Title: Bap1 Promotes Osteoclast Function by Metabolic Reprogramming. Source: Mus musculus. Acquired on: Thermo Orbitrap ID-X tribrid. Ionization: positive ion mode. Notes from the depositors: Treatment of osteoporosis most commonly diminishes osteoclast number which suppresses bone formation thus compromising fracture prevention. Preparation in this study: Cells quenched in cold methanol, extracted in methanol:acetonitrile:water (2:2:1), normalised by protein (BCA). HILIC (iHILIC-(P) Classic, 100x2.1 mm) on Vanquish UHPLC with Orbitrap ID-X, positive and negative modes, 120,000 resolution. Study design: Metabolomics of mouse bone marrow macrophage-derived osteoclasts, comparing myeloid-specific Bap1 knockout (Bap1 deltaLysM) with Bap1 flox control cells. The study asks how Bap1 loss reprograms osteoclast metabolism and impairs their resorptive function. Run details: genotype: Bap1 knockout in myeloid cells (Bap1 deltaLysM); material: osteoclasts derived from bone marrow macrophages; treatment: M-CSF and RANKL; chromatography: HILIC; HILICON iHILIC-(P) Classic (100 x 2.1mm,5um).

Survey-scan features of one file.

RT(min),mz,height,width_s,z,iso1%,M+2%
11.85,782.775,2.9e4,9,-,-,-
11.85,968.776,2.2e4,9,-,-,-
11.85,462.877,1.9e4,7,-,-,-
11.85,634.821,1.8e4,7,-,-,-
11.85,727.820,1.7e4,7,-,-,-
11.85,720.776,1.3e4,15,-,-,-
11.85,86.909,1.2e4,12,-,-,-
11.85,707.810,1.2e4,10,-,-,-
11.85,68.727,1.1e4,12,-,-,-
11.85,68.728,1.1e4,14,-,-,-
11.85,85.220,1.0e4,7,-,-,-
11.85,862.811,8.6e3,7,-,-,-
11.85,85.221,7.7e3,7,-,-,-
11.85,408.869,7.6e3,9,-,-,-
11.85,578.846,7.6e3,10,-,-,-
11.85,163.098,7.0e3,17,-,-,-
11.87,670.803,9.7e4,10,-,-,-
11.87,128.957,8.3e4,16,-,-,-
11.87,608.803,7.6e4,9,-,-,-
11.87,648.822,7.3e4,10,-,-,-
11.87,692.785,6.3e4,10,-,-,-
11.87,732.804,5.2e4,10,-,-,-
11.87,502.813,5.0e4,10,-,-,-
11.87,234.926,3.9e4,12,-,-,-
11.87,128.961,2.9e4,12,-,-,-
11.87,754.785,2.6e4,10,-,-,-
11.87,714.767,2.5e4,12,-,-,-
11.87,84.911,2.1e4,14,-,-,-
11.87,464.818,1.4e4,7,-,-,-
11.90,502.839,1.2e5,12,-,-,-
11.90,524.821,1.1e5,10,-,-,-
11.90,586.821,8.6e4,10,-,-,-
11.90,564.839,7.7e4,10,-,-,-
11.90,546.803,6.6e4,9,-,-,-
11.90,542.857,6.1e4,14,-,-,-
11.90,480.857,6.0e4,14,-,-,-
11.90,132.077,5.7e4,14,-,-,-
11.90,630.785,5.4e4,9,-,-,-
11.90,568.784,5.2e4,9,-,-,-
11.90,173.478,4.6e4,21,-,-,-
